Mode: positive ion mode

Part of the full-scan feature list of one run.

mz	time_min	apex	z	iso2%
258.278	5.52	5.3e3	-	-
310.236	5.52	5.1e3	-	-
605.553	5.53	5.6e3	-	-
218.151	5.53	4.7e3	-	-
318.299	5.54	8.1e3	1	-
144.982	5.54	5.4e3	-	-
459.382	5.54	6.5e3	1	-
272.200	5.55	4.7e3	-	-
282.903	5.55	4.5e3	-	-
167.549	5.55	4.2e3	-	-
327.008	5.57	6.6e3	-	-
329.006	5.57	4.2e3	-	-
603.533	5.58	4.2e3	-	-
455.383	5.59	9.5e3	1	-
272.936	5.59	8.2e3	-	-
760.581	5.60	6.7e3	-	-
282.903	5.60	4.6e3	-	-
605.544	5.60	5.9e3	1	-
175.132	5.61	7.4e3	1	-
382.317	5.62	1.4e4	1	-
468.308	5.62	1.5e4	1	-
321.131	5.62	6.7e3	1	-
149.061	5.62	6.4e3	-	-
353.080	5.62	4.2e3	-	-
104.106	5.63	4.6e3	-	-
237.002	5.64	4.5e3	-	-
218.148	5.64	4.5e3	-	-
350.256	5.65	5.6e3	1	-
350.252	5.66	4.6e3	1	-
228.270	5.68	1.3e4	-	-
603.540	5.68	4.2e3	-	-
218.151	5.70	4.8e3	-	-
237.002	5.70	4.4e3	-	-
282.907	5.70	4.3e3	-	-
605.552	5.71	6.2e3	-	-
300.288	5.72	5.4e3	1	-
272.936	5.74	8.4e3	-	-
605.554	5.76	6.6e3	-	-
242.285	5.77	6.2e3	1	-
452.276	5.79	4.8e3	-	-
266.641	5.80	1.2e4	-	-
372.310	5.81	2.2e4	1	-
258.278	5.81	1.7e4	-	-
502.291	5.83	1.9e4	1	-
255.193	5.83	9.3e3	-	-
218.151	5.83	4.6e3	-	-
282.903	5.83	4.4e3	-	-
511.156	5.85	1.8e4	1	5
343.245	5.85	1.4e4	-	-
272.933	5.85	8.1e3	-	-
236.999	5.85	4.5e3	-	-
527.131	5.86	1.1e4	1	14
415.351	5.88	1.1e4	1	-
125.083	5.89	4.3e3	-	-
361.272	5.90	5.5e3	1	-
520.338	5.91	1.9e4	1	-
279.647	5.91	7.5e3	-	-
544.340	5.92	1.1e4	1	7
291.646	5.92	4.3e3	2	-
291.196	5.93	5.3e3	-	-
236.999	5.93	4.2e3	-	-
125.087	5.95	4.2e3	-	-
272.936	5.95	7.6e3	-	-
482.323	5.96	2.0e4	1	-
260.638	5.96	4.8e3	-	-
229.140	5.96	4.5e3	-	-
398.325	5.96	1.6e4	1	-
760.583	5.96	6.6e3	-	-
237.002	5.96	4.2e3	-	-
526.290	5.97	1.6e4	1	12
568.338	5.98	1.1e4	1	-
302.214	5.98	7.4e3	1	-
524.274	5.99	6.1e3	1	-
473.198	5.99	5.6e3	1	-
500.273	5.99	4.1e3	1	-
457.400	6.00	9.4e3	1	-
479.187	6.00	7.3e3	1	-
497.201	6.00	6.9e3	1	-
258.626	6.00	5.1e3	-	-
540.239	6.00	4.5e3	-	-
270.625	6.01	6.1e3	2	-
88.951	6.01	2.3e4	-	-
318.877	6.01	1.2e4	-	-
188.918	6.01	1.1e4	-	-
77.038	6.01	5.5e3	-	-
319.194	6.01	5.5e3	-	-
81.520	6.02	2.4e4	-	-
291.646	6.02	2.3e4	2	-
542.320	6.02	1.6e4	1	-
604.290	6.02	1.1e4	1	8
566.320	6.02	6.9e3	1	-
520.575	6.02	6.1e3	-	-
321.622	6.02	5.6e3	-	-
271.660	6.02	5.0e3	-	-
327.076	6.02	4.6e3	1	-
621.284	6.02	4.0e3	-	-
61.008	6.03	7.6e3	-	-
369.351	6.04	1.1e4	-	-
436.282	6.04	1.1e4	-	-
272.936	6.04	7.2e3	-	-
236.999	6.06	4.5e3	-	-
330.334	6.08	8.6e3	1	-
272.933	6.08	7.5e3	-	-
448.340	6.09	2.4e4	1	5
605.549	6.10	6.7e3	-	-
218.151	6.10	4.7e3	-	-
255.942	6.11	1.1e4	-	-
235.169	6.12	7.1e3	-	-
508.334	6.13	4.0e3	-	-
246.623	6.14	7.5e3	2	-
492.237	6.14	4.1e3	-	-
476.276	6.15	5.1e3	-	-
457.199	6.16	6.0e3	1	-
496.567	6.17	2.1e4	1	-
276.650	6.17	8.5e3	-	-
336.221	6.17	5.5e3	1	-
268.660	6.17	5.3e3	-	-
580.291	6.17	2.1e4	1	7
184.072	6.17	1.3e4	-	-
279.233	6.17	1.3e4	-	-
597.282	6.17	7.4e3	1	-
240.099	6.17	7.1e3	-	-
268.656	6.17	5.7e3	-	-
301.633	6.17	4.9e3	2	-
309.622	6.18	1.2e4	2	-
255.945	6.20	1.0e4	-	-
126.994	6.20	4.4e3	-	-
332.329	6.21	1.3e4	1	-
184.002	6.22	1.1e4	-	-
125.084	6.23	4.7e3	-	-
840.561	6.24	5.3e3	1	-
303.230	6.24	5.0e3	1	-
796.539	6.25	2.2e4	1	11
231.907	6.25	5.3e3	-	-
801.491	6.25	5.0e3	1	16
757.468	6.26	1.7e4	1	-
546.353	6.26	1.1e4	1	-
600.348	6.26	5.9e3	1	-
316.229	6.27	1.2e4	1	-
291.252	6.27	1.2e4	1	-
336.308	6.27	1.1e4	1	-
538.243	6.27	9.0e3	1	-
380.336	6.27	5.8e3	-	-
555.236	6.27	5.2e3	-	-
288.600	6.27	4.3e3	-	-
265.596	6.27	4.0e3	-	-
335.278	6.28	1.9e4	-	-
255.628	6.28	1.5e4	2	-
473.265	6.28	8.1e3	2	-
490.224	6.28	7.9e3	1	-
530.323	6.28	7.8e3	1	-
691.462	6.28	5.5e3	-	-
433.230	6.28	4.9e3	1	-
282.277	6.28	6.2e3	-	-
472.216	6.28	5.0e3	-	-
692.490	6.29	5.7e3	-	-
513.762	6.29	4.2e3	-	-
729.413	6.29	4.1e3	1	-
513.266	6.29	9.5e3	2	-
664.721	6.29	6.2e3	-	-
259.147	6.29	5.9e3	-	-
685.391	6.29	5.5e3	1	-
505.273	6.29	4.2e3	2	-
343.194	6.29	4.1e3	2	-
647.434	6.30	9.7e3	-	-
987.568	6.30	9.0e3	1	-
486.296	6.30	6.7e3	2	-
310.629	6.30	4.8e3	-	-
259.654	6.31	1.3e4	2	-
177.956	6.31	1.1e4	-	-
618.249	6.31	6.1e3	-	-
297.146	6.31	5.7e3	2	-
482.738	6.31	5.6e3	2	-
260.156	6.31	5.2e3	-	-
599.436	6.31	5.2e3	-	-
317.610	6.31	4.0e3	-	-
762.976	6.31	2.0e4	2	-
280.174	6.31	1.9e4	-	-
991.665	6.31	1.9e4	1	-
184.072	6.31	1.8e4	-	-
518.732	6.31	1.6e4	-	-
269.643	6.31	1.2e4	2	-
267.943	6.31	1.2e4	-	-
318.119	6.31	1.1e4	-	-
765.977	6.31	1.1e4	2	-
557.799	6.31	1.0e4	2	-
524.300	6.31	1.0e4	1	-
502.344	6.31	8.6e3	1	-
258.640	6.31	8.5e3	-	-
374.188	6.31	8.3e3	2	-
498.087	6.31	7.2e3	-	-
797.473	6.31	6.2e3	2	-
619.265	6.31	6.1e3	-	-
351.201	6.31	5.9e3	3	-
805.470	6.31	5.7e3	2	-
665.259	6.31	5.5e3	1	-
664.243	6.31	4.6e3	-	-
502.013	6.31	4.2e3	-	-
526.300	6.32	2.3e4	2	-
301.634	6.32	1.8e4	2	-
